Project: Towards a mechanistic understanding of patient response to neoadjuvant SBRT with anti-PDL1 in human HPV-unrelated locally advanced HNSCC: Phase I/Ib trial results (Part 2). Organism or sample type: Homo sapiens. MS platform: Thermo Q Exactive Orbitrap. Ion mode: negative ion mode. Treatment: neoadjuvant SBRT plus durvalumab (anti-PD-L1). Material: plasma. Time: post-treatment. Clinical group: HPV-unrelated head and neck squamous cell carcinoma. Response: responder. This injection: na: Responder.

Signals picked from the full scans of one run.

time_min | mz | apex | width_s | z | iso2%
1.76 | 123.055 | 1.2e5 | 11 | - | -
1.76 | 331.176 | 1.2e5 | 2 | - | -
1.76 | 149.060 | 1.2e5 | 1 | - | -
1.76 | 565.301 | 8.8e4 | 2 | - | -
1.76 | 71.012 | 6.9e4 | 2 | - | -
1.76 | 155.107 | 4.4e4 | 2 | - | -
1.76 | 128.070 | 2.8e4 | 6 | - | -
1.76 | 421.148 | 2.0e5 | 2 | - | -
1.76 | 613.359 | 2.0e5 | 2 | - | -
1.76 | 148.039 | 1.9e5 | 1 | - | -
1.76 | 143.106 | 1.6e5 | 8 | - | -
1.76 | 117.927 | 1.6e5 | 8 | - | -
1.76 | 585.291 | 1.6e5 | 1 | - | -
1.76 | 607.273 | 1.3e5 | 1 | - | -
1.76 | 255.232 | 1.1e5 | 16 | - | -
1.76 | 199.090 | 6.1e4 | 2 | - | -
1.76 | 195.138 | 4.1e4 | 3 | - | -
1.76 | 142.050 | 3.1e4 | 7 | - | -
1.77 | 230.831 | 1.1e5 | 2 | - | -
1.77 | 511.291 | 9.8e4 | 1 | - | -
1.77 | 244.985 | 6.4e4 | 2 | - | -
1.77 | 315.085 | 5.8e4 | 3 | - | -
1.77 | 92.973 | 4.9e4 | 12 | - | -
1.77 | 367.098 | 4.9e4 | 3 | - | -
1.77 | 79.955 | 4.6e4 | 2 | - | -
1.77 | 284.187 | 4.6e4 | 2 | - | -
1.77 | 65.997 | 4.5e4 | 4 | - | -
1.77 | 180.988 | 4.4e4 | 1 | - | -
1.77 | 241.057 | 4.3e4 | 2 | - | -
1.77 | 469.226 | 4.2e4 | 2 | - | -
1.77 | 239.128 | 4.1e4 | 5 | - | -
1.77 | 282.146 | 3.7e4 | 2 | - | -
1.77 | 343.994 | 3.5e4 | 14 | - | -
1.77 | 198.077 | 2.8e4 | 3 | - | -
1.77 | 346.993 | 2.5e4 | 4 | - | -
1.78 | 313.127 | 2.2e5 | 4 | - | -
1.78 | 145.049 | 2.0e5 | 2 | - | -
1.78 | 413.200 | 1.5e5 | 2 | - | -
1.78 | 627.374 | 1.1e5 | 2 | - | -
1.78 | 84.052 | 9.4e4 | 2 | - | -
